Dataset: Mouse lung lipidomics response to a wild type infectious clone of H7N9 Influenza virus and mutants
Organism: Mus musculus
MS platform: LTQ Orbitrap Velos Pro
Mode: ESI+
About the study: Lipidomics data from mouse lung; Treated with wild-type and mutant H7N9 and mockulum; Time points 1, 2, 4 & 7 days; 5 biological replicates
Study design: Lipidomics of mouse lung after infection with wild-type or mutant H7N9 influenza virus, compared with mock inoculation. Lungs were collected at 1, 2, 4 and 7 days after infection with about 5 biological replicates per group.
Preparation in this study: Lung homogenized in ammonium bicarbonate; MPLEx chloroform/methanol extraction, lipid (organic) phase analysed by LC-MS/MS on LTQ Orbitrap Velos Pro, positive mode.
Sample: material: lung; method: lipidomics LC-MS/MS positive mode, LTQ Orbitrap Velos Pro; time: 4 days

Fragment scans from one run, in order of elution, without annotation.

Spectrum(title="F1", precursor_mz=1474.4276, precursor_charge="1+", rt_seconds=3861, ions=[(575.3910, 76), (599.6572, 224), (600.7124, 41), (601.6108, 318), (855.6539, 31), (873.4825, 779), (874.8887, 207), (875.5807, 999), (877.4050, 62), (901.6481, 55), (1193.7943, 32), (1417.8271, 48), (1456.9220, 42)])

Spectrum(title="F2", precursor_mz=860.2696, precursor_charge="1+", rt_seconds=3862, ions=[(184.0661, 91), (280.9456, 197), (355.0729, 330), (556.8320, 135), (652.6189, 125), (674.7074, 139), (675.6393, 312), (677.7355, 94), (741.4408, 102), (772.6764, 133), (773.5208, 168), (799.6128, 100), (800.5376, 245), (801.7091, 999), (816.8013, 125), (817.6643, 142), (841.7906, 346), (842.6703, 118)])

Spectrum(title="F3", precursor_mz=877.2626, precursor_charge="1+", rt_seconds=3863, ions=[(183.9957, 192), (237.0793, 62), (367.2402, 49), (445.1471, 60), (621.4156, 62), (631.6504, 81), (695.6619, 53), (735.7476, 999), (736.7484, 814), (745.6918, 49), (800.5645, 144), (817.4663, 97), (818.6006, 166), (831.8088, 52), (832.6642, 49), (833.6553, 384), (834.6449, 48), (859.5885, 394)])

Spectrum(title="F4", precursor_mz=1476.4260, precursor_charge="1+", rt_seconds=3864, ions=[(355.2125, 43), (599.6000, 160), (600.5276, 350), (601.6118, 399), (602.5565, 283), (742.5782, 183), (850.4835, 161), (857.4949, 70), (859.6014, 96), (872.3848, 156), (873.6171, 169), (874.6898, 999), (875.6145, 810), (876.6306, 579), (877.5082, 176), (1131.9125, 89), (1418.5967, 84)])

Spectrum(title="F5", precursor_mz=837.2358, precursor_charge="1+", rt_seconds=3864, ions=[(146.9816, 199), (149.0447, 356), (221.0840, 281), (222.0842, 181), (223.0807, 213), (283.0475, 197), (299.0609, 181), (300.0620, 182), (301.0587, 286), (355.0697, 276), (356.0704, 332), (357.0675, 611), (358.0677, 482), (359.0648, 219), (653.6038, 999), (654.6124, 586), (777.5957, 361), (778.6046, 260)])

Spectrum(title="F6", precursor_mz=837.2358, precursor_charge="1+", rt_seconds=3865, ions=[(281.0294, 86), (281.9792, 77), (282.9924, 146), (283.9838, 78), (355.0481, 239), (356.0336, 313), (357.0487, 547), (358.0365, 403), (359.0311, 264), (360.0207, 117), (432.0313, 77), (506.1698, 92), (651.6195, 60), (652.6525, 98), (776.6984, 83), (777.6421, 999), (778.6295, 658), (820.2460, 67)])

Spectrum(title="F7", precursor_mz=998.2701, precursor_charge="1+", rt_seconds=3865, ions=[(223.0623, 57), (237.0789, 999), (238.0798, 217), (239.0760, 131)])

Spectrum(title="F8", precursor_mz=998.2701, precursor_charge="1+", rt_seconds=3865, ions=[(206.9971, 82), (237.0016, 999), (238.0313, 355), (239.0206, 236), (311.1587, 93), (311.9733, 71), (340.9443, 60), (355.1066, 108), (357.1367, 51), (371.1161, 52), (372.0044, 55), (373.0420, 50), (385.2109, 51), (429.0923, 69), (505.2565, 65), (835.8430, 52), (964.8990, 53), (980.0713, 50)])

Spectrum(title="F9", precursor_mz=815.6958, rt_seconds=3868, ions=[(184.0141, 999), (185.0032, 104), (630.6488, 40), (796.8090, 39), (797.7737, 140)])

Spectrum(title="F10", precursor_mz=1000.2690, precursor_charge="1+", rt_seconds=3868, ions=[(106.8531, 39), (135.0089, 38), (223.0649, 51), (237.0790, 999), (238.0791, 352), (239.0753, 381), (240.0776, 75), (310.3525, 35), (325.3946, 33), (361.7191, 32), (604.5077, 36), (618.2886, 32)])

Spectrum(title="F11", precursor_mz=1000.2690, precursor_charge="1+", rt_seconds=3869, ions=[(237.0911, 999), (238.0305, 418), (239.0352, 458), (240.0103, 63), (311.1732, 185), (312.2060, 138), (313.0907, 132), (342.0967, 66), (355.1782, 121), (356.0981, 94), (371.1719, 72), (372.2924, 86), (373.2569, 82), (433.2320, 99), (609.1861, 65), (685.2848, 69), (838.9236, 109), (967.1982, 75)])

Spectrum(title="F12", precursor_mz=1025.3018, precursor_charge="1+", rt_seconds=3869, ions=[(237.2758, 136), (355.2708, 159), (371.1195, 253), (381.2579, 152), (415.2203, 134), (417.4983, 209), (599.7543, 135), (667.9564, 154), (838.8492, 228), (864.7826, 143), (952.0809, 188), (964.5397, 182), (965.4790, 301), (966.5223, 347), (978.9983, 160), (995.7968, 183), (1007.0212, 999), (1007.8917, 830)])

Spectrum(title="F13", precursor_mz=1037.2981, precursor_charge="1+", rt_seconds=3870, ions=[(237.1150, 152), (402.2258, 272), (415.3456, 262), (440.1722, 243), (693.2528, 185), (697.7460, 221), (713.3529, 154), (796.9441, 258), (808.7095, 180), (821.7852, 154), (835.7804, 161), (840.6832, 192), (865.1981, 279), (910.7963, 170), (994.0081, 167), (1002.6107, 171), (1019.9153, 387), (1021.0721, 999)])

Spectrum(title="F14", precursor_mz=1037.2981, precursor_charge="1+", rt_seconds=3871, ions=[(461.4013, 240), (539.3591, 200), (565.3575, 273), (631.8720, 200), (649.5208, 365), (809.6486, 314), (833.7924, 259), (936.8468, 214), (937.9948, 216), (940.6737, 209), (952.7153, 300), (977.9143, 491), (979.8354, 220), (991.0527, 204), (1000.8267, 190), (1019.0360, 999), (1019.9580, 832), (1020.8180, 717)])

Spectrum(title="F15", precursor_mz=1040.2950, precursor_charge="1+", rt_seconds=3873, ions=[(461.3158, 193), (486.0007, 175), (503.1012, 184), (658.6782, 168), (734.8585, 237), (757.6639, 256), (797.9779, 170), (835.7201, 527), (836.8081, 334), (839.8363, 299), (918.9620, 197), (963.2909, 181), (984.2102, 191), (991.5729, 994), (996.7524, 301), (1020.7030, 199), (1022.0569, 999), (1023.0190, 983)])

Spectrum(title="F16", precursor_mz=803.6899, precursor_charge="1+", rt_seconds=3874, ions=[(184.0169, 999), (185.0246, 240), (186.0373, 77), (661.6359, 34), (662.6945, 213), (744.6812, 32), (747.3159, 53), (759.6190, 77), (760.6621, 127), (784.7705, 103), (785.7533, 247)])

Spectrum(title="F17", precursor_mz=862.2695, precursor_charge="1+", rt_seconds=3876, ions=[(534.3617, 69), (589.6031, 64), (647.7912, 70), (677.5123, 305), (678.6979, 165), (679.5753, 64), (721.8423, 107), (756.4972, 91), (775.7109, 227), (799.9838, 77), (801.5369, 110), (802.6610, 999), (803.6359, 726), (804.6354, 81), (816.7000, 152), (826.6693, 72), (844.0768, 98), (844.8483, 167)])

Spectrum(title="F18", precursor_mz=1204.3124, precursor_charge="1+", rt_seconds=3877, ions=[(281.1815, 140), (324.9827, 206), (341.0221, 235), (355.0765, 617), (371.1800, 656), (429.1308, 608), (445.2230, 999), (519.2933, 276), (547.8889, 100), (710.5305, 100), (711.4038, 118), (716.5183, 198), (929.8241, 148), (1100.1219, 135), (1127.0916, 158), (1129.8831, 152), (1159.9727, 560), (1185.7458, 106)])

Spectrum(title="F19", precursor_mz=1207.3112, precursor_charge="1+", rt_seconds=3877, ions=[(267.0524, 614), (281.0253, 489), (342.0261, 494), (355.0698, 416), (445.1773, 606), (446.0954, 648), (504.0976, 347), (522.3649, 349), (580.1593, 317), (630.7114, 421), (754.5844, 321), (767.8978, 706), (952.3718, 323), (992.1975, 447), (1080.4211, 334), (1119.2557, 522), (1129.1533, 390), (1189.2271, 999)])

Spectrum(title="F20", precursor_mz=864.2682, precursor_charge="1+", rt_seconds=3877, ions=[(93.0715, 70), (95.9676, 101), (146.9818, 517), (174.0212, 71), (184.0731, 999), (211.8425, 79), (223.2784, 77), (312.7979, 75), (363.9315, 85), (378.3788, 75), (469.5613, 73), (477.8344, 87), (480.0028, 82), (524.8074, 73), (556.7676, 79), (659.6016, 81), (681.5725, 85), (691.4136, 71)])

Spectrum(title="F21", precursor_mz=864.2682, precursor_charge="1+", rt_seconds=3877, ions=[(184.0699, 60), (678.6597, 36), (679.6658, 100), (681.6842, 167), (709.3992, 60), (722.7478, 32), (723.9042, 36), (777.5767, 36), (782.7122, 48), (801.0553, 33), (804.7135, 159), (805.6770, 999), (806.7808, 37), (818.7803, 53), (820.1428, 33), (829.2861, 33), (845.8315, 44), (846.7501, 69)])

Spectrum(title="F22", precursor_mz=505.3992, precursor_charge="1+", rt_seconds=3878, ions=[(221.2049, 86), (281.0601, 305), (282.1270, 202), (283.0378, 566), (341.2819, 70), (343.1446, 64), (416.1414, 81), (417.1007, 140), (418.1693, 71), (445.4146, 169), (446.9277, 127), (460.4217, 376), (469.5008, 84), (470.3723, 61), (487.4848, 999), (488.3941, 159), (489.1823, 60), (496.5751, 74)])

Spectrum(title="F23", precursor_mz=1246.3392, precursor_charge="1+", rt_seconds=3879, ions=[(500.6741, 799), (730.8610, 999), (733.1562, 412), (786.6395, 379), (823.9089, 172), (852.4543, 581), (995.6528, 800), (998.2373, 148), (1012.4531, 854), (1042.9629, 860), (1115.0350, 975), (1202.6538, 995)])

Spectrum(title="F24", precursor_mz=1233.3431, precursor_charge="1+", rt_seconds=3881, ions=[(340.9731, 516), (356.0891, 397), (371.2076, 427), (372.2486, 538), (429.1945, 999), (430.2574, 499), (485.5474, 432), (606.6962, 394), (832.8080, 513), (888.7197, 420), (923.1062, 467), (1008.4646, 601), (1033.0769, 432), (1173.2086, 644), (1187.2311, 387), (1197.2467, 689), (1215.0675, 683), (1216.1700, 985)])

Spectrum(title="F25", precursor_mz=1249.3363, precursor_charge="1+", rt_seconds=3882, ions=[(351.1188, 166), (431.1906, 264), (642.4918, 112), (786.1371, 128), (870.9237, 239), (907.3243, 114), (1061.0590, 133), (1077.0089, 261), (1088.1641, 132), (1090.8834, 119), (1151.1211, 220), (1154.7328, 147), (1161.4777, 217), (1167.9999, 192), (1186.3204, 110), (1189.1982, 622), (1193.0703, 271), (1231.2537, 999)])

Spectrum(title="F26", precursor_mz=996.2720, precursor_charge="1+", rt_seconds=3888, ions=[(207.0113, 57), (237.0853, 999), (267.0836, 43), (281.0785, 69), (311.1034, 150), (340.9762, 69), (355.1086, 76), (371.1539, 90), (385.1047, 55), (429.1038, 99), (445.1746, 110), (459.2015, 78), (503.2291, 75), (519.2460, 36), (533.1478, 46), (607.2600, 95)])

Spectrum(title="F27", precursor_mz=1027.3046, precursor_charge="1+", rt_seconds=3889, ions=[(237.0551, 96), (445.9681, 35), (756.2317, 36), (823.7102, 57), (859.4207, 30), (864.7069, 51), (865.7311, 54), (915.4713, 45), (967.2355, 42), (971.4856, 269), (977.4575, 143), (978.2808, 999), (1009.1411, 123), (1010.0529, 118)])

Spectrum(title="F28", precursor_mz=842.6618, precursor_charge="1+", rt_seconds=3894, ions=[(183.9805, 999), (657.6221, 207), (701.7314, 70), (757.6239, 104), (782.6764, 42), (783.6198, 52), (784.7195, 48), (823.8821, 41), (824.7642, 83), (825.7372, 33)])

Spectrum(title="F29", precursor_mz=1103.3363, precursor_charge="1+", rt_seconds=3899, ions=[(163.0604, 67), (223.0634, 76), (225.0439, 32), (237.0790, 999), (238.0795, 368), (239.0758, 216), (311.0983, 45), (312.1000, 32)])

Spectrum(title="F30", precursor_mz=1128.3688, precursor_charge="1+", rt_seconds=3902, ions=[(355.1155, 37), (430.4542, 33), (502.5030, 76), (523.3779, 51), (760.1531, 41), (789.8966, 45), (839.7666, 64), (921.4829, 48), (965.0188, 35), (974.0668, 33), (1037.1707, 66), (1051.5795, 159), (1052.2799, 999), (1052.9547, 47), (1055.1927, 50), (1083.6130, 80), (1084.7957, 116), (1103.0034, 34)])

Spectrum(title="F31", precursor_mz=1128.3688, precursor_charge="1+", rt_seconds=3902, ions=[(459.1763, 30), (700.7924, 31), (829.2119, 53), (948.5865, 62), (998.3866, 34), (1027.6292, 34), (1039.7711, 37), (1050.4136, 134), (1051.3824, 999), (1079.3182, 63), (1083.5824, 186), (1110.9324, 136)])

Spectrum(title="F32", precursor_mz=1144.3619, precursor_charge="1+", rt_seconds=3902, ions=[(281.0569, 298), (341.1847, 195), (355.0938, 539), (371.0560, 999), (429.1884, 555), (445.1605, 503), (519.2235, 354), (533.3557, 179), (590.5322, 264), (694.7326, 312), (696.6251, 271), (794.2346, 208), (815.3108, 242), (1040.8998, 175), (1042.8170, 179), (1067.1876, 278), (1082.2206, 262), (1084.8531, 292)])

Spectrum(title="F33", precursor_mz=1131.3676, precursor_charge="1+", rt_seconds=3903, ions=[(237.1091, 56), (238.1183, 106), (530.4657, 81), (644.7991, 72), (723.6016, 174), (758.3113, 124), (855.8469, 62), (858.4822, 84), (963.0103, 92), (991.9672, 51), (1030.2803, 53), (1053.1698, 176), (1054.4335, 999), (1071.9592, 94), (1086.8911, 103), (1095.1273, 109), (1113.6515, 194), (1114.3613, 117)])

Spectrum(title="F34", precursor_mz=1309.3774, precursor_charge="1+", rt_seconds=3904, ions=[(327.3441, 115), (342.2443, 85), (355.1672, 109), (356.1829, 48), (429.1960, 118), (430.1679, 120), (504.2068, 138), (771.4432, 167), (882.8575, 44), (906.9545, 43), (1012.2257, 87), (1138.1437, 44), (1259.1881, 217), (1260.2107, 999), (1274.6508, 306), (1275.4362, 42)])

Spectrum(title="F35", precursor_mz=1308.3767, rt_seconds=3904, ions=[(280.8914, 98), (341.0018, 91), (355.1282, 327), (407.2833, 47), (415.1882, 56), (429.1331, 483), (443.3374, 76), (445.2048, 93), (503.0786, 282), (579.0895, 83), (804.1548, 59), (905.2972, 32), (1258.1639, 63), (1259.2771, 999), (1262.3405, 43), (1272.3157, 50), (1273.3953, 244), (1290.6763, 63)])

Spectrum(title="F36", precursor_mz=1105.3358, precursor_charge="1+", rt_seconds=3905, ions=[(149.0445, 60), (163.0603, 67), (223.0632, 125), (224.0646, 48), (225.0575, 73), (237.0790, 999), (238.0794, 482), (239.0757, 540), (240.0758, 121), (241.0735, 42)])

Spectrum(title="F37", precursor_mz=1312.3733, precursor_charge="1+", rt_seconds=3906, ions=[(342.0735, 67), (355.1854, 92), (356.0844, 91), (357.2093, 53), (361.1422, 122), (429.0583, 183), (429.8645, 35), (432.0315, 34), (433.0156, 36), (503.0790, 56), (505.2461, 41), (579.1951, 37), (654.8533, 61), (951.7009, 150), (957.9576, 100), (1263.2772, 999), (1277.3389, 344), (1294.4550, 101)])

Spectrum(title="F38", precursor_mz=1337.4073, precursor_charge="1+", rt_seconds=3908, ions=[(281.0447, 184), (328.0937, 127), (355.1045, 520), (356.1881, 219), (357.0860, 250), (372.2648, 204), (429.1963, 999), (430.0849, 364), (431.2004, 402), (444.2727, 115), (503.0220, 114), (504.1720, 206), (823.8448, 119), (855.1826, 109), (1024.1658, 116), (1026.1906, 163), (1261.4155, 306), (1275.4623, 417)])

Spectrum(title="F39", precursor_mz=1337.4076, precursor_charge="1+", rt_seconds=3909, ions=[(280.9931, 427), (341.0114, 794), (355.0869, 999), (415.0126, 215), (429.1232, 548), (430.1009, 823), (445.2420, 238), (502.4398, 232), (503.1122, 392), (504.1046, 179), (651.0110, 191), (800.3214, 319), (963.1877, 300), (1244.2936, 223), (1248.8154, 191), (1256.8086, 244), (1260.4830, 252), (1274.3634, 858)])

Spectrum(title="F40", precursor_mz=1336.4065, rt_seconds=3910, ions=[(281.0195, 178), (324.9993, 223), (327.1465, 56), (341.0103, 186), (355.0199, 648), (355.7294, 61), (371.1489, 127), (415.1024, 54), (429.1434, 999), (445.1643, 92), (503.0951, 486), (1021.2765, 204), (1024.4371, 70), (1037.5270, 54), (1242.8751, 55), (1258.7675, 115), (1259.4341, 213), (1273.3202, 394)])

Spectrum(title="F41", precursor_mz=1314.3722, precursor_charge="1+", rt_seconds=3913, ions=[(282.1786, 700), (431.1475, 428), (578.2920, 372), (958.6727, 357), (1190.0652, 283), (1264.0869, 693), (1265.3254, 999), (1296.1842, 699)])

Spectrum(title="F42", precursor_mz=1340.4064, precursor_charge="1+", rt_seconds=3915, ions=[(281.0510, 275), (342.1159, 412), (342.9984, 250), (357.1153, 374), (358.0971, 261), (429.1795, 568), (430.1021, 407), (431.2100, 352), (503.0777, 384), (505.1056, 241), (507.5168, 263), (577.5280, 239), (607.2579, 349), (668.0913, 240), (1021.9594, 278), (1263.4293, 999), (1277.1661, 956), (1280.2682, 264)])

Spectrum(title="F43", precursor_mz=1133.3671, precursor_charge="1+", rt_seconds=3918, ions=[(498.2814, 97), (551.6860, 185), (743.6327, 115), (843.1025, 94), (916.0151, 96), (948.0094, 103), (970.1095, 132), (1005.7880, 109), (1034.0482, 95), (1041.0399, 133), (1052.1062, 153), (1055.4055, 206), (1056.4398, 999), (1073.0630, 143), (1084.3839, 132), (1098.2122, 103), (1115.0519, 369), (1116.1089, 160)])

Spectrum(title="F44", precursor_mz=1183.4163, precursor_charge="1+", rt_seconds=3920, ions=[(785.1797, 124), (823.8313, 164), (835.8301, 307), (836.8770, 134), (994.2017, 193), (1024.4552, 188), (1029.4340, 118), (1057.4325, 153), (1065.3226, 136), (1084.7705, 744), (1085.8177, 876), (1097.0902, 259), (1106.7948, 122), (1124.2778, 294), (1149.2120, 249), (1166.2277, 999), (1166.9574, 666), (1168.0437, 298)])

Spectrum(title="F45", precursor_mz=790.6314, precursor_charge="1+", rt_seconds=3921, ions=[(184.0003, 999), (184.9844, 79), (605.5842, 488), (649.5308, 103), (666.6504, 58), (747.5667, 56), (771.9004, 34), (772.7706, 44)])

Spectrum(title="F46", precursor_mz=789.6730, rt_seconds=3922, ions=[(184.0342, 999), (184.9694, 146), (604.5559, 48), (648.7820, 57), (771.7473, 108)])

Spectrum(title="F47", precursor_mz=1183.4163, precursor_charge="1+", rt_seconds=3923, ions=[(556.6106, 100), (642.8247, 117), (796.5389, 98), (833.6978, 117), (836.9263, 133), (839.3759, 89), (849.7931, 89), (953.2559, 146), (1065.9066, 86), (1083.7325, 294), (1084.7225, 999), (1098.3494, 85), (1122.2920, 102), (1123.0861, 225), (1124.0593, 376), (1148.2693, 120), (1165.1810, 646), (1166.0726, 626)])

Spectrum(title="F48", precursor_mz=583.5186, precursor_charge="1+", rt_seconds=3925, ions=[(267.1277, 874), (279.2338, 81), (281.2653, 80), (285.2732, 999), (327.3021, 639), (328.2016, 63), (351.2310, 87), (507.4764, 64), (509.5720, 120), (520.4923, 85), (523.5023, 499), (525.5375, 146), (538.2318, 296), (541.5483, 94), (547.3817, 76), (548.6633, 65), (565.4978, 790), (566.3616, 207)])

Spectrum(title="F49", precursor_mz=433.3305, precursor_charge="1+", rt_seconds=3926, ions=[(99.1208, 156), (127.0811, 573), (141.0762, 596), (149.0327, 151), (209.0644, 31), (275.0774, 939), (289.1317, 999), (293.1851, 267), (307.1870, 272), (318.9969, 50), (320.9362, 333), (321.9032, 40), (322.9295, 269), (345.1250, 52), (388.3400, 38), (414.4802, 36), (415.3882, 165), (416.3576, 51)])

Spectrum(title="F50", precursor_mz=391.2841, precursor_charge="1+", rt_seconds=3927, ions=[(113.0694, 369), (148.9348, 964), (166.9464, 235), (261.0265, 225), (279.0649, 999), (373.3008, 123)])

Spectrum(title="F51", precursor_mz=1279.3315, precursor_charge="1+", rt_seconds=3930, ions=[(268.1269, 412), (326.1076, 261), (326.9933, 280), (341.1871, 737), (342.1318, 593), (355.0656, 924), (356.2611, 306), (372.1349, 485), (429.2330, 703), (430.1146, 543), (431.2543, 470), (445.2112, 999), (446.3655, 732), (447.1261, 277), (520.4859, 444), (1195.6409, 272), (1262.3641, 472), (1263.4043, 523)])

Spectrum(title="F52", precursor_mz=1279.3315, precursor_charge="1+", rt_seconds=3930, ions=[(324.9886, 293), (341.0880, 287), (342.1909, 270), (355.1366, 734), (356.1759, 406), (371.0822, 483), (415.2227, 146), (429.1091, 481), (430.1506, 365), (445.1325, 999), (446.1692, 148), (503.2049, 180), (519.2137, 171), (520.2482, 217), (650.7467, 160), (1205.1018, 163), (1221.0513, 181), (1261.5466, 367)])

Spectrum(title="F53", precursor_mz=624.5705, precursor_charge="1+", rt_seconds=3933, ions=[(221.0667, 304), (269.2611, 196), (283.1265, 171), (295.0457, 349), (337.2634, 161), (338.2712, 121), (340.3871, 150), (368.4019, 165), (369.2457, 245), (443.1564, 126), (561.4800, 520), (564.4166, 145), (568.3748, 377), (579.5380, 314), (589.5765, 132), (605.8018, 213), (606.5245, 806), (607.3685, 999)])

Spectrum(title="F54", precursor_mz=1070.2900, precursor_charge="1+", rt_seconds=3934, ions=[(237.0143, 999), (238.0041, 322), (281.1124, 60), (311.1250, 148), (312.1361, 66), (340.9759, 98), (342.0380, 58), (355.0745, 156), (371.1069, 165), (385.2130, 80), (429.1398, 100), (430.0496, 89), (445.1696, 61), (460.1110, 71), (503.2274, 59), (533.1384, 76), (607.2849, 65), (682.2720, 71)])

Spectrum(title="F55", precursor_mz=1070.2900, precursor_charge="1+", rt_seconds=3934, ions=[(237.0753, 999), (267.0872, 39), (281.0425, 72), (311.1170, 155), (341.0286, 76), (355.0999, 190), (371.2031, 112), (385.1232, 83), (429.0882, 107), (445.1537, 61), (459.1684, 79), (503.1849, 46), (519.2390, 32), (533.1589, 73), (607.2084, 74), (681.2228, 93), (755.3644, 53), (1038.3890, 32)])

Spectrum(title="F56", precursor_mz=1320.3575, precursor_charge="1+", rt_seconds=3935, ions=[(612.6306, 405), (697.6422, 606), (748.0503, 365), (899.7513, 333), (922.7731, 416), (960.7760, 374), (1030.7969, 379), (1031.7329, 386), (1036.7388, 498), (1099.8512, 382), (1189.0013, 335), (1210.7021, 627), (1231.2396, 321), (1232.1926, 431), (1234.0500, 303), (1284.4773, 999), (1288.1876, 509), (1302.2695, 379)])

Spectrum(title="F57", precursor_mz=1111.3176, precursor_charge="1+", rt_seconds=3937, ions=[(547.2257, 225), (598.9457, 229), (688.2847, 264), (707.8811, 202), (834.8627, 242), (853.9857, 327), (923.2130, 257), (924.1967, 194), (954.1216, 295), (966.0153, 283), (1006.1395, 257), (1009.6132, 255), (1053.1057, 432), (1067.8448, 275), (1076.9873, 240), (1082.1825, 227), (1094.1130, 211), (1094.9801, 999)])

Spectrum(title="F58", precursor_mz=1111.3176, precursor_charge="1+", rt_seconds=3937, ions=[(624.1706, 178), (755.4847, 219), (813.8641, 190), (823.7493, 367), (825.8774, 186), (831.7858, 215), (981.0010, 199), (1011.1362, 212), (1020.1666, 217), (1021.2637, 211), (1049.1680, 352), (1051.8112, 299), (1062.0569, 390), (1065.0045, 204), (1067.4884, 303), (1075.9200, 216), (1093.0729, 823), (1094.0306, 999)])

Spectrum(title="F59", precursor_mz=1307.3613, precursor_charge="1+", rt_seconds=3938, ions=[(325.0325, 290), (354.9613, 280), (358.8954, 144), (371.2190, 246), (430.0760, 188), (444.9816, 546), (502.9837, 136), (526.5767, 125), (716.4246, 185), (836.7971, 144), (837.9441, 128), (1114.1920, 139), (1201.3176, 163), (1215.9623, 166), (1247.3977, 180), (1262.7020, 457), (1289.1680, 999), (1290.3694, 124)])

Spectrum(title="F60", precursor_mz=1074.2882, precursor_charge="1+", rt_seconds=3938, ions=[(223.0638, 66), (237.0789, 999), (238.0796, 395), (239.0755, 379), (240.0765, 62), (313.0919, 38)])

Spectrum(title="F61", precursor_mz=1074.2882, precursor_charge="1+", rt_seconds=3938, ions=[(237.0133, 999), (237.9970, 652), (239.0782, 546), (240.1162, 102), (281.0649, 73), (311.2162, 123), (313.1184, 165), (355.1014, 89), (357.0139, 163), (372.0861, 100), (373.0486, 83), (386.2336, 76), (430.0827, 92), (431.0525, 77), (458.9627, 75), (461.2365, 77), (535.3323, 82), (1056.0243, 82)])

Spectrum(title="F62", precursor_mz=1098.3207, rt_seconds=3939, ions=[(742.5385, 229), (757.6641, 185), (810.5781, 216), (909.6298, 260), (935.7953, 303), (967.9047, 332), (1009.8483, 307), (1022.6718, 232), (1024.0686, 239), (1038.2419, 596), (1041.0380, 303), (1052.1393, 199), (1054.1230, 209), (1062.0269, 239), (1066.9139, 229), (1080.1757, 999), (1081.1521, 720), (1082.1466, 190)])

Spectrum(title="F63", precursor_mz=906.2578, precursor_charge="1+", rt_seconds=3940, ions=[(149.0448, 494), (167.0552, 97), (221.0841, 626), (225.0427, 403), (239.0947, 304), (266.9987, 63), (281.0511, 383), (285.0095, 319), (299.0616, 470), (341.0178, 577), (344.9763, 95), (355.0697, 999), (359.0284, 803), (400.9844, 135), (415.0365, 167), (418.9944, 85), (429.0884, 300), (475.0029, 49)])

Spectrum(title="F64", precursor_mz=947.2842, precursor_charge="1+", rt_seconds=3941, ions=[(477.4489, 293), (597.5800, 291), (615.5835, 369), (623.5587, 335), (682.4780, 346), (802.8801, 336), (816.9299, 363), (837.7188, 305), (841.7913, 333), (857.8707, 340), (863.8165, 502), (865.7776, 301), (884.1272, 942), (888.3904, 301), (902.1505, 494), (915.6655, 287), (929.0677, 999), (930.0330, 751)])

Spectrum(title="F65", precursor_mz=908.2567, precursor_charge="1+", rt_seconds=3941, ions=[(149.0447, 792), (221.0840, 823), (225.0427, 532), (239.0945, 407), (281.0509, 443), (285.0094, 419), (299.0614, 556), (341.0175, 558), (342.0182, 269), (343.0157, 302), (355.0695, 999), (356.0701, 432), (357.0671, 527), (359.0283, 852), (360.0286, 419), (361.0258, 485), (429.0882, 235), (431.0873, 206)])

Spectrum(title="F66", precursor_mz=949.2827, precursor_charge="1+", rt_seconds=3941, ions=[(305.9696, 428), (463.2785, 336), (589.6981, 226), (697.6770, 206), (811.7848, 354), (825.7306, 255), (838.8213, 811), (845.5725, 396), (846.9014, 226), (864.7347, 999), (877.4535, 394), (878.0906, 313), (889.8215, 423), (890.5474, 232), (903.6892, 260), (904.8295, 453), (930.7893, 952), (931.6898, 222)])

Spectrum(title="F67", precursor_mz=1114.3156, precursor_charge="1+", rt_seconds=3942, ions=[(519.0438, 97), (644.0181, 100), (833.6093, 101), (925.7809, 142), (928.9050, 99), (1037.2213, 103), (1051.1173, 185), (1054.3809, 260), (1055.1199, 131), (1059.8502, 128), (1060.8073, 101), (1064.7400, 260), (1065.4034, 999), (1068.8691, 202), (1077.9344, 117), (1082.1472, 165), (1096.0864, 760), (1096.8811, 334)])

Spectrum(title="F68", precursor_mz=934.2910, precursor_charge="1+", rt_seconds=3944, ions=[(341.0157, 246), (355.1180, 329), (429.1448, 873), (466.4172, 196), (605.7482, 207), (606.5820, 335), (633.6490, 999), (649.7115, 287), (654.3387, 196), (823.7479, 191), (855.8571, 223), (871.1141, 403), (888.2069, 349), (889.2168, 266), (890.7324, 358), (898.6614, 326), (915.9723, 326), (916.6720, 731)])

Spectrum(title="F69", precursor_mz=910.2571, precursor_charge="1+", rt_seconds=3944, ions=[(149.0447, 903), (221.0841, 824), (222.0845, 345), (223.0804, 396), (225.0429, 508), (239.0947, 363), (281.0508, 371), (285.0094, 324), (299.0613, 414), (301.0587, 433), (341.0179, 462), (343.0156, 576), (355.0695, 745), (356.0706, 567), (357.0676, 999), (359.0294, 566), (360.0287, 487), (361.0260, 839)])

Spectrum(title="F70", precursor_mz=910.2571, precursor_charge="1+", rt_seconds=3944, ions=[(281.0388, 102), (282.0273, 89), (283.0234, 98), (341.0245, 155), (342.0240, 138), (343.0105, 211), (344.0045, 103), (355.0864, 294), (356.0894, 271), (357.0804, 480), (358.0584, 168), (359.0482, 126), (429.1089, 426), (430.0985, 519), (431.1099, 999), (432.0976, 460), (433.0771, 466), (893.1265, 135)])

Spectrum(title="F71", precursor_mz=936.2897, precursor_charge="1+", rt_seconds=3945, ions=[(305.9802, 308), (430.2677, 112), (431.1541, 117), (486.4440, 103), (634.6895, 145), (635.6088, 120), (680.5181, 106), (683.9995, 111), (743.8251, 138), (784.8225, 135), (817.5690, 126), (818.6866, 183), (891.1355, 141), (894.1093, 138), (898.9811, 141), (900.9414, 461), (917.7050, 817), (918.7631, 999)])

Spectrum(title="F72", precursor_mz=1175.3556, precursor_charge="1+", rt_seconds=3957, ions=[(163.0602, 56), (223.0636, 94), (225.0431, 38), (237.0790, 999), (238.0796, 204), (239.0760, 130), (311.0979, 62)])

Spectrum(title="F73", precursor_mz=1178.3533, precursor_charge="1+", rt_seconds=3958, ions=[(163.0601, 55), (223.0629, 73), (237.0787, 999), (238.0795, 361), (239.0754, 336), (240.0763, 50), (311.0979, 55), (312.0996, 36)])

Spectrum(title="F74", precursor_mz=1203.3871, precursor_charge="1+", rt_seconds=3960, ions=[(429.2749, 55), (461.3645, 71), (580.4837, 52), (705.8738, 33), (812.7910, 53), (857.8785, 31), (903.4637, 50), (904.4788, 34), (932.0848, 36), (1110.8322, 53), (1124.0656, 45), (1125.7211, 115), (1126.4230, 999), (1150.4840, 33), (1158.1831, 48), (1169.4099, 33), (1186.3230, 31)])
